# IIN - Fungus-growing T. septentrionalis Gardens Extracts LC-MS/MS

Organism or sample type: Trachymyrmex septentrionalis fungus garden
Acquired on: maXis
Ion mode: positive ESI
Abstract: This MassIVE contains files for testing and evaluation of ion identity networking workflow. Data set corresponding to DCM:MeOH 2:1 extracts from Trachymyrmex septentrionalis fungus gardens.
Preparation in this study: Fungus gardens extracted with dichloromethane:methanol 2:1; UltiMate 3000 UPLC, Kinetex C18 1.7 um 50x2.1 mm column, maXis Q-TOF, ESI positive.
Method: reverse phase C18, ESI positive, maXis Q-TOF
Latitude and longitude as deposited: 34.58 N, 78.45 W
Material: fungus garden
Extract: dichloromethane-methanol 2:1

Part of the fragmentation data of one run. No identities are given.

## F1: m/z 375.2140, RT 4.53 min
> 99.041 66
> 131.078 50
> 133.099 96
> 136.044 55
> 136.089 84
> 139.115 52
> 143.080 61
> 145.103 57
> 157.097 72
> 159.112 90
> 161.126 70
> 162.017 83
> 173.129 92
> 187.149 57
> 188.061 88
> 193.096 62
> 196.108 69
> 205.196 56
> 207.141 92
> 224.150 51
> 229.092 62
> 233.158 51
> 243.143 66
> 245.146 58
> 253.190 66
> 271.198 75
> 285.027 56
> 285.079 81
> 295.182 60
> 297.145 51
> 299.196 91
> 304.146 56
> 333.156 100
> 358.217 63
> 359.131 52
> 373.326 59

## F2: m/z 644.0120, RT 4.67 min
> 123.082 7
> 127.075 5
> 135.114 5
> 144.104 7
> 149.094 5
> 157.044 5
> 160.123 6
> 170.120 5
> 175.112 5
> 184.073 7
> 187.074 26
> 198.079 5
> 217.119 5
> 254.181 5
> 264.161 5
> 307.148 5
> 315.158 100
> 316.160 17
> 325.199 5
> 331.190 20
> 333.135 7
> 345.122 5
> 371.175 8
> 372.121 6
> 373.134 6
> 373.684 10
> 379.208 6
> 401.470 5
> 403.201 6
> 427.696 7
> 454.464 6
> 480.217 5
> 603.015 5
> 622.037 23
> 623.055 7
> 644.011 8

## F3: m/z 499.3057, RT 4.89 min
> 107.085 22
> 108.088 18
> 111.115 17
> 117.068 20
> 121.105 25
> 133.098 20
> 145.101 25
> 147.114 24
> 153.127 22
> 159.119 20
> 165.094 18
> 171.120 24
> 184.072 17
> 185.131 40
> 187.147 21
> 189.082 27
> 195.099 16
> 199.151 30
> 205.119 30
> 209.152 19
> 212.148 24
> 213.034 19
> 219.144 27
> 221.153 30
> 227.146 17
> 245.139 20
> 251.181 18
> 265.149 20
> 269.058 22
> 275.124 16
> 303.157 20
> 306.692 20
> 437.332 22
> 453.299 31
> 497.325 22
> 499.301 100

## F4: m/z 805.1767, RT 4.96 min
> 111.044 5
> 119.043 4
> 120.053 4
> 121.060 4
> 147.043 33
> 147.072 5
> 169.024 10
> 177.098 4
> 184.070 4
> 204.088 4
> 213.041 5
> 240.147 5
> 251.158 5
> 275.134 6
> 285.178 4
> 287.063 4
> 287.115 5
> 367.201 4
> 369.259 6
> 383.001 5
> 409.173 10
> 421.218 6
> 426.177 4
> 440.244 4
> 451.228 5
> 469.025 4
> 469.078 5
> 507.212 4
> 511.336 6
> 519.125 100
> 520.135 9
> 520.744 5
> 565.161 4
> 579.237 4
> 649.405 4
> 805.168 7

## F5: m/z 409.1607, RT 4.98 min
> 121.065 4
> 127.102 3
> 135.116 3
> 156.137 3
> 157.099 4
> 175.002 3
> 184.075 4
> 186.134 3
> 186.966 3
> 190.089 3
> 205.171 4
> 212.151 4
> 213.161 4
> 215.110 3
> 217.109 3
> 217.128 3
> 242.091 5
> 255.136 6
> 257.111 5
> 261.053 3
> 277.157 4
> 289.111 3
> 302.170 4
> 309.006 3
> 311.133 4
> 312.197 4
> 321.152 3
> 341.239 3
> 343.000 4
> 373.203 4
> 375.173 5
> 389.236 4
> 407.048 3
> 407.231 3
> 407.308 4
> 409.165 100

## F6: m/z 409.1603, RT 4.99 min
> 119.085 10
> 131.088 8
> 133.106 15
> 147.118 6
> 150.067 9
> 153.086 6
> 163.072 8
> 169.100 9
> 181.106 6
> 183.112 7
> 184.072 10
> 185.095 7
> 185.133 11
> 186.132 10
> 191.146 8
> 196.975 7
> 205.121 8
> 219.045 8
> 221.096 5
> 228.139 6
> 243.212 11
> 257.156 8
> 258.084 7
> 260.146 7
> 331.149 6
> 349.252 5
> 351.274 7
> 359.252 9
> 361.016 7
> 362.029 7
> 380.256 8
> 391.220 6
> 392.223 6
> 407.225 7
> 407.320 9
> 409.161 100

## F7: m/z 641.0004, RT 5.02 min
> 108.086 64
> 121.026 36
> 167.067 49
> 191.105 37
> 209.114 46
> 219.095 47
> 222.109 36
> 231.130 41
> 255.102 40
> 260.109 40
> 270.188 42
> 281.140 58
> 316.186 36
> 318.110 46
> 319.064 47
> 371.155 38
> 387.203 48
> 431.219 37
> 443.193 48
> 457.207 44
> 483.119 42
> 487.346 39
> 497.993 40
> 525.282 36
> 538.216 40
> 543.199 49
> 547.342 49
> 559.304 37
> 577.811 41
> 578.779 38
> 580.247 37
> 602.016 100
> 620.313 43
> 638.385 47
> 639.254 62
> 639.333 71

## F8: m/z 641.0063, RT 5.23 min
> 105.066 72
> 127.080 44
> 173.100 41
> 175.110 37
> 178.078 38
> 184.066 35
> 221.136 39
> 223.095 35
> 225.111 53
> 236.100 42
> 265.066 35
> 265.099 36
> 267.087 54
> 292.137 45
> 297.224 52
> 300.216 39
> 313.246 53
> 342.992 38
> 378.111 42
> 387.213 48
> 426.216 43
> 471.270 37
> 483.251 36
> 550.013 40
> 560.353 36
> 562.246 38
> 581.772 42
> 583.363 39
> 587.285 41
> 592.260 84
> 602.008 88
> 603.030 67
> 603.339 45
> 622.443 46
> 639.241 44
> 639.371 100

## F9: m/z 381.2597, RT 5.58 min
> 105.067 20
> 117.070 12
> 134.077 14
> 145.100 14
> 149.097 9
> 181.086 12
> 184.069 16
> 186.100 14
> 217.131 7
> 235.137 9
> 242.120 11
> 245.281 5
> 251.180 10
> 261.111 11
> 290.216 9
> 298.934 16
> 307.176 6
> 313.227 8
> 315.144 12
> 317.147 11
> 331.212 11
> 333.205 10
> 334.202 6
> 352.238 15
> 368.362 9
> 375.041 9
> 381.261 100

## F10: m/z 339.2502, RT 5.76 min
> 108.068 9
> 109.103 11
> 113.095 9
> 119.086 8
> 133.099 8
> 139.109 9
> 145.103 14
> 159.118 11
> 173.132 10
> 175.063 14
> 175.120 17
> 177.155 8
> 182.124 9
> 184.071 8
> 201.165 16
> 203.175 9
> 208.125 12
> 209.046 11
> 209.116 8
> 215.075 13
> 218.883 8
> 221.146 11
> 227.157 14
> 233.156 28
> 243.063 9
> 243.106 9
> 245.082 8
> 255.145 9
> 256.263 16
> 260.109 9
> 287.201 8
> 295.161 11
> 307.151 13
> 313.141 10
> 329.134 10
> 339.248 100

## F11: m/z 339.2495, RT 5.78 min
> 109.102 10
> 114.091 10
> 122.046 7
> 122.071 10
> 129.064 5
> 131.048 6
> 133.068 7
> 139.113 4
> 142.081 5
> 157.084 8
> 166.130 8
> 168.118 4
> 171.119 6
> 180.076 6
> 186.041 8
> 201.132 6
> 218.155 5
> 223.138 6
> 224.146 8
> 242.164 6
> 249.208 4
> 253.113 5
> 256.262 6
> 256.308 5
> 261.222 5
> 267.135 7
> 269.200 5
> 277.244 4
> 281.135 4
> 283.088 7
> 295.128 5
> 320.219 8
> 337.106 11
> 337.214 9
> 337.273 4
> 339.249 100

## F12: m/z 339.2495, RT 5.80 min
> 121.090 12
> 133.102 13
> 135.122 11
> 161.140 17
> 184.132 9
> 212.151 11
> 217.073 10
> 224.134 11
> 247.115 10
> 256.263 7
> 266.108 10
> 283.258 12
> 302.252 12
> 337.101 17
> 339.252 100

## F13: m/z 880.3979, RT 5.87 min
> 119.083 6
> 135.077 6
> 143.068 5
> 143.100 5
> 148.089 6
> 149.094 5
> 157.096 5
> 175.045 5
> 177.088 5
> 184.074 31
> 203.042 6
> 205.046 5
> 245.168 5
> 251.095 5
> 289.189 6
> 299.196 5
> 318.223 12
> 326.221 5
> 337.153 6
> 378.238 9
> 467.205 6
> 524.182 6
> 537.364 5
> 578.684 7
> 647.455 5
> 650.814 5
> 700.319 8
> 713.897 6
> 725.351 5
> 760.352 15
> 794.502 6
> 820.362 18
> 878.506 5
> 878.546 5
> 878.600 5
> 880.390 100

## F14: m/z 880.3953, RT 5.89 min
> 104.107 7
> 106.071 8
> 107.081 10
> 135.116 7
> 147.038 13
> 149.129 6
> 175.122 7
> 179.150 7
> 184.071 18
> 219.137 7
> 235.145 6
> 287.054 6
> 313.287 7
> 323.166 6
> 336.282 6
> 344.018 7
> 378.244 6
> 379.235 8
> 398.128 6
> 432.953 9
> 508.123 6
> 514.191 7
> 525.273 6
> 533.827 6
> 537.330 8
> 537.369 6
> 542.247 7
> 545.302 6
> 556.329 7
> 637.257 6
> 708.165 6
> 760.343 10
> 761.475 6
> 820.360 17
> 821.375 9
> 880.397 100

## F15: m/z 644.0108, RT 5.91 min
> 113.057 16
> 143.101 16
> 154.059 17
> 167.102 28
> 173.129 23
> 184.077 16
> 185.130 19
> 196.127 16
> 208.166 17
> 232.175 16
> 233.117 21
> 238.986 15
> 243.137 15
> 243.214 16
> 247.141 18
> 255.141 22
> 260.118 17
> 275.162 22
> 276.063 17
> 287.122 15
> 296.136 16
> 336.130 18
> 337.275 15
> 364.145 18
> 371.202 17
> 432.177 15
> 489.154 15
> 490.214 16
> 517.694 18
> 562.233 15
> 602.026 17
> 603.681 21
> 641.252 23
> 641.403 100
> 642.397 49
> 644.018 69

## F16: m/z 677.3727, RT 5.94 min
> 144.079 4
> 149.090 3
> 173.084 4
> 184.072 4
> 189.120 4
> 198.032 4
> 203.120 5
> 215.102 4
> 219.051 5
> 251.167 4
> 295.174 4
> 304.087 4
> 304.179 5
> 305.134 3
> 325.311 4
> 329.081 4
> 339.094 3
> 347.215 5
> 351.183 6
> 420.156 4
> 428.242 3
> 445.226 4
> 480.112 4
> 496.207 4
> 511.335 6
> 515.328 17
> 516.332 10
> 524.064 4
> 565.229 4
> 565.336 4
> 609.448 3
> 625.209 5
> 639.332 4
> 659.464 4
> 674.363 4
> 677.370 100

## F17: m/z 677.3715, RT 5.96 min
> 105.997 10
> 109.103 8
> 118.071 8
> 125.056 7
> 184.077 12
> 188.057 8
> 197.137 8
> 205.051 9
> 232.150 8
> 247.077 8
> 258.065 8
> 264.145 7
> 297.101 7
> 298.242 8
> 327.021 7
> 331.172 10
> 334.116 7
> 339.656 7
> 348.222 10
> 350.233 8
> 351.246 12
> 373.113 8
> 389.224 7
> 433.303 7
> 448.218 10
> 501.702 8
> 502.604 9
> 504.207 7
> 536.219 7
> 570.303 7
> 612.293 9
> 674.290 9
> 675.218 10
> 675.358 10
> 675.460 8
> 677.372 100

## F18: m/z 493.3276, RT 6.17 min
> 109.067 18
> 123.116 17
> 133.076 15
> 138.052 14
> 143.080 16
> 160.120 14
> 165.084 12
> 175.110 13
> 175.147 19
> 178.079 15
> 187.060 18
> 189.163 13
> 190.075 14
> 191.192 13
> 192.147 14
> 196.060 16
> 196.099 14
> 203.184 17
> 227.192 13
> 235.213 13
> 237.123 14
> 237.145 15
> 237.169 14
> 245.146 16
> 250.145 16
> 255.151 18
> 305.159 14
> 308.154 16
> 360.167 13
> 366.290 17
> 367.011 14
> 416.176 14
> 417.118 16
> 475.250 15
> 484.744 19
> 493.334 100

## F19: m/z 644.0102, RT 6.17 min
> 98.975 17
> 185.045 15
> 202.076 14
> 211.145 16
> 216.090 25
> 256.127 17
> 261.219 17
> 293.922 20
> 306.102 19
> 307.208 17
> 313.183 15
> 324.191 14
> 335.184 20
> 405.160 13
> 417.254 13
> 429.172 15
> 450.263 16
> 480.229 14
> 485.316 17
> 493.802 13
> 521.234 15
> 534.284 16
> 534.436 16
> 542.986 14
> 543.255 16
> 545.293 14
> 582.272 15
> 584.268 16
> 586.277 14
> 602.034 18
> 614.308 18
> 640.372 19
> 640.425 30
> 641.293 100
> 641.378 32
> 642.313 49

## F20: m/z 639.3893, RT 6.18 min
> 95.090 9
> 108.092 6
> 125.097 7
> 147.106 8
> 153.057 6
> 157.082 7
> 159.112 7
> 184.073 7
> 185.041 21
> 208.176 6
> 259.141 7
> 267.137 7
> 287.191 6
> 315.126 8
> 321.140 8
> 334.143 6
> 370.328 8
> 377.172 7
> 399.348 6
> 404.245 9
> 409.344 7
> 461.189 7
> 466.239 7
> 477.367 9
> 511.202 7
> 516.310 7
> 535.197 6
> 547.302 7
> 550.255 7
> 567.210 8
> 577.243 7
> 581.225 10
> 581.268 12
> 587.294 7
> 595.328 8
> 639.389 100

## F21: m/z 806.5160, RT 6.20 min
> 112.121 3
> 123.083 4
> 147.119 3
> 151.112 5
> 169.101 3
> 184.073 7
> 207.101 8
> 214.148 3
> 250.170 3
> 275.163 4
> 278.150 3
> 303.114 3
> 321.109 3
> 349.234 5
> 350.229 3
> 354.131 4
> 357.239 3
> 371.213 4
> 391.196 4
> 427.092 3
> 442.229 3
> 490.166 3
> 493.329 4
> 500.731 3
> 501.315 3
> 517.281 3
> 522.712 3
> 535.303 3
> 557.674 3
> 585.358 3
> 644.440 3
> 727.329 3
> 778.509 3
> 789.434 3
> 804.470 3
> 806.517 100

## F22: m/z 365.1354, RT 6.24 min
> 105.031 11
> 105.072 10
> 106.035 6
> 130.062 6
> 134.106 7
> 145.101 7
> 160.082 9
> 170.057 8
> 172.952 5
> 176.092 3
> 184.067 9
> 191.086 13
> 211.066 5
> 224.087 13
> 227.060 10
> 240.096 5
> 243.089 5
> 245.095 6
> 283.123 3
> 284.291 7
> 292.879 6
> 308.977 5
> 310.339 3
> 319.008 5
> 321.248 7
> 349.292 8
> 363.120 8
> 365.132 100

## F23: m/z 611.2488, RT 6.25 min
> 113.063 7
> 171.096 8
> 184.076 10
> 187.140 8
> 223.132 8
> 226.080 7
> 226.162 8
> 233.113 7
> 247.132 9
> 248.168 9
> 266.823 10
> 287.163 10
> 315.151 7
> 317.199 11
> 317.242 9
> 318.160 9
> 355.073 10
> 365.138 16
> 368.237 10
> 452.365 9
> 454.282 9
> 479.220 7
> 487.142 7
> 505.261 7
> 523.190 7
> 549.259 13
> 551.225 35
> 552.223 7
> 552.257 11
> 560.262 7
> 566.241 6
> 585.256 7
> 609.276 14
> 609.320 9
> 609.409 8
> 611.253 100

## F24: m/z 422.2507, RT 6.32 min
> 131.082 10
> 138.091 10
> 184.072 12
> 199.119 7
> 205.085 10
> 205.159 7
> 218.076 10
> 226.116 9
> 227.091 9
> 243.133 9
> 250.105 20
> 251.092 11
> 251.108 15
> 269.189 12
> 284.155 9
> 285.153 7
> 291.122 7
> 307.213 6
> 310.132 8
> 311.134 12
> 319.202 7
> 321.144 10
> 324.228 8
> 326.223 7
> 331.214 10
> 362.230 57
> 363.231 11
> 365.132 8
> 381.223 23
> 382.251 11
> 388.300 7
> 405.271 8
> 419.171 7
> 419.333 9
> 420.312 7
> 422.251 100

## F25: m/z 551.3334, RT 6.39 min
> 119.094 7
> 137.061 11
> 161.098 8
> 176.115 7
> 182.102 7
> 184.070 7
> 187.144 10
> 189.084 8
> 190.048 8
> 204.137 10
> 205.076 10
> 215.148 8
> 220.110 9
> 229.116 7
> 245.103 9
> 275.196 8
> 296.112 8
> 325.216 8
> 342.223 8
> 344.251 7
> 381.133 7
> 402.204 13
> 425.131 7
> 431.188 6
> 432.188 7
> 432.293 7
> 437.440 7
> 458.325 8
> 489.170 8
> 491.311 17
> 493.329 7
> 493.365 6
> 495.346 8
> 549.302 10
> 549.355 7
> 551.332 100

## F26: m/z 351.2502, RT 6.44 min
> 155.086 12
> 159.805 3
> 163.160 9
> 164.107 17
> 175.111 6
> 175.149 6
> 184.079 11
> 189.033 7
> 202.858 9
> 225.052 7
> 249.076 6
> 261.168 8
> 272.093 12
> 331.204 11
> 349.233 15
> 351.247 100

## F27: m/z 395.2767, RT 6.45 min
> 138.133 8
> 149.085 11
> 150.132 9
> 152.095 10
> 153.125 10
> 154.997 9
> 155.030 4
> 161.099 13
> 166.067 10
> 170.072 11
> 179.141 15
> 184.069 17
> 194.906 8
> 221.042 8
> 221.116 9
> 223.107 10
> 223.993 5
> 226.940 13
> 243.173 7
> 244.842 15
> 253.109 13
> 279.250 12
> 284.101 11
> 284.986 9
> 288.156 6
> 289.122 8
> 295.165 10
> 301.132 10
> 305.055 16
> 312.015 8
> 353.205 12
> 355.011 6
> 366.258 11
> 395.275 100

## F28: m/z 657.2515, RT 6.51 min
> 125.056 19
> 161.135 18
> 180.064 22
> 184.071 46
> 187.071 18
> 191.140 18
> 251.131 22
> 268.225 18
> 283.151 19
> 313.114 20
> 313.132 22
> 351.254 20
> 369.185 23
> 402.310 19
> 439.204 26
> 483.197 17
> 483.259 19
> 485.207 24
> 520.221 24
> 521.231 40
> 526.248 19
> 539.319 21
> 543.187 20
> 553.236 61
> 567.258 22
> 570.247 89
> 571.252 61
> 579.224 25
> 597.176 20
> 597.235 46
> 605.227 18
> 611.254 21
> 612.280 26
> 639.246 62
> 655.278 27
> 657.256 100

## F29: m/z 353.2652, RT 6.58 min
> 107.047 24
> 117.055 10
> 147.045 11
> 151.079 11
> 172.069 8
> 175.137 5
> 178.037 7
> 179.143 7
> 194.108 9
> 203.084 9
> 227.062 10
> 235.135 4
> 243.168 13
> 248.973 8
> 249.260 12
> 250.938 8
> 267.984 16
> 270.275 9
> 311.015 7
> 311.952 6
> 315.187 6
> 351.253 7
> 351.292 7
> 353.269 100

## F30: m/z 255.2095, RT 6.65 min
> 106.069 5
> 117.058 4
> 127.063 7
> 128.064 12
> 129.068 22
> 131.085 48
> 132.067 7
> 134.174 3
> 138.075 4
> 142.078 5
> 142.145 3
> 142.958 3
> 143.083 28
> 150.145 7
> 159.115 6
> 173.131 100
> 173.822 4
> 174.134 4
> 185.132 43
> 187.110 4
> 197.113 4
> 199.138 4
> 217.994 7
> 238.218 7

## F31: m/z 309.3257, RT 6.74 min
> 98.081 7
> 107.082 4
> 109.098 7
> 135.113 6
> 152.118 9
> 167.040 6
> 175.149 6
> 188.119 5
> 191.087 5
> 193.191 7
> 205.054 7
> 207.115 7
> 219.029 10
> 228.235 6
> 236.985 3
> 250.255 6
> 269.311 4
> 309.324 100

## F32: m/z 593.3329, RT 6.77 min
> 158.080 3
> 161.100 4
> 163.110 4
> 183.117 5
> 201.158 3
> 208.061 3
> 210.108 3
> 223.130 4
> 233.235 6
> 245.220 3
> 282.152 3
> 287.166 4
> 313.093 3
> 316.146 4
> 356.239 3
> 358.213 3
> 376.199 3
> 390.306 3
> 393.233 4
> 411.358 4
> 417.263 4
> 425.076 3
> 429.370 6
> 439.297 3
> 456.406 4
> 458.985 4
> 462.182 3
> 506.283 4
> 523.311 5
> 534.257 4
> 542.372 3
> 551.176 3
> 575.374 3
> 590.261 3
> 591.363 3
> 593.329 100

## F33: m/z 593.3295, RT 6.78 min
> 121.100 7
> 128.017 8
> 128.053 4
> 138.093 7
> 170.093 4
> 203.140 7
> 216.145 5
> 249.160 5
> 265.159 5
> 290.929 6
> 295.135 5
> 338.189 7
> 351.252 8
> 389.164 5
> 413.343 5
> 414.350 6
> 427.365 5
> 429.384 6
> 430.328 4
> 439.233 5
> 450.325 5
> 453.141 5
> 453.240 4
> 460.266 4
> 475.189 6
> 479.260 5
> 507.173 6
> 513.345 5
> 520.367 4
> 527.293 4
> 537.373 8
> 543.380 5
> 558.360 4
> 577.328 8
> 590.421 5
> 593.328 100

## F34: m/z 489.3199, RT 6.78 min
> 133.110 9
> 148.123 13
> 156.142 9
> 161.095 8
> 168.063 9
> 175.045 14
> 177.133 15
> 211.147 9
> 230.146 14
> 231.171 8
> 236.880 11
> 239.129 9
> 241.126 8
> 246.107 8
> 259.243 8
> 261.075 8
> 267.243 8
> 285.182 14
> 296.169 10
> 312.214 11
> 346.150 9
> 353.241 10
> 357.043 11
> 363.286 9
> 381.351 9
> 384.198 9
> 391.338 9
> 396.313 12
> 401.154 10
> 412.371 8
> 471.317 33
> 472.303 11
> 487.298 17
> 487.358 26
> 487.498 12
> 489.321 100

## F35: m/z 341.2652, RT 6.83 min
> 121.101 15
> 147.121 19
> 163.151 26
> 186.181 14
> 204.975 12
> 227.276 7
> 227.749 6
> 248.978 13
> 253.151 12
> 264.210 8
> 282.173 9
> 307.309 10
> 308.321 12
> 339.324 21
> 341.262 100

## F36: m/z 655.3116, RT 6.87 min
> 106.037 7
> 107.076 11
> 123.083 12
> 125.064 7
> 139.112 9
> 164.007 7
> 181.130 9
> 188.100 7
> 195.107 14
> 199.165 11
> 205.119 15
> 207.138 10
> 210.081 10
> 247.144 9
> 259.212 7
> 322.171 8
> 333.215 7
> 355.241 9
> 361.216 10
> 437.165 9
> 442.284 7
> 450.732 8
> 453.339 8
> 470.428 8
> 508.200 8
> 534.218 8
> 569.284 8
> 577.240 8
> 579.255 8
> 580.265 7
> 595.284 10
> 596.285 9
> 597.351 7
> 636.430 9
> 653.423 14
> 655.305 100

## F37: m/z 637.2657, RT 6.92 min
> 95.084 5
> 143.072 5
> 145.100 5
> 202.057 5
> 219.101 5
> 229.932 6
> 239.162 10
> 239.241 4
> 240.216 5
> 313.277 6
> 328.201 4
> 352.229 5
> 477.392 45
> 478.397 17
> 479.211 6
> 490.210 9
> 491.205 6
> 495.361 6
> 495.398 30
> 496.405 15
> 503.188 5
> 510.399 4
> 520.450 5
> 521.437 5
> 536.742 5
> 539.265 8
> 577.246 57
> 578.239 15
> 581.265 8
> 582.230 4
> 593.262 6
> 618.419 6
> 635.362 5
> 635.408 17
> 635.457 7
> 637.262 100

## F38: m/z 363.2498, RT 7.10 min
> 98.976 8
> 125.002 4
> 134.106 9
> 149.089 7
> 151.158 6
> 153.086 5
> 157.098 3
> 179.154 6
> 209.118 12
> 211.150 5
> 221.119 6
> 240.232 5
> 245.226 7
> 246.227 5
> 247.088 7
> 247.138 7
> 251.031 5
> 263.168 5
> 285.104 9
> 293.185 6
> 299.190 6
> 301.152 7
> 317.178 5
> 320.143 4
> 321.206 6
> 325.219 5
> 363.251 100

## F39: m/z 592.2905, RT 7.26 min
> 107.052 4
> 119.080 8
> 123.119 4
> 138.063 4
> 156.089 4
> 184.081 5
> 185.076 4
> 190.104 4
> 205.080 5
> 211.102 4
> 216.099 4
> 239.121 4
> 322.070 4
> 358.221 4
> 411.360 4
> 434.685 6
> 460.230 6
> 461.238 11
> 470.352 4
> 473.237 5
> 474.252 5
> 487.266 7
> 503.233 10
> 509.184 4
> 531.381 3
> 532.201 6
> 532.273 100
> 533.273 26
> 534.291 5
> 534.333 5
> 535.351 4
> 560.269 9
> 564.251 4
> 570.340 5
> 590.424 6
> 592.291 24

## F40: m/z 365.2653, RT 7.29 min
> 117.069 3
> 154.004 5
> 244.081 4
> 246.117 5
> 256.301 5
> 262.098 3
> 283.237 5
> 284.303 3
> 305.190 4
> 319.133 4
> 347.168 3
> 365.268 100
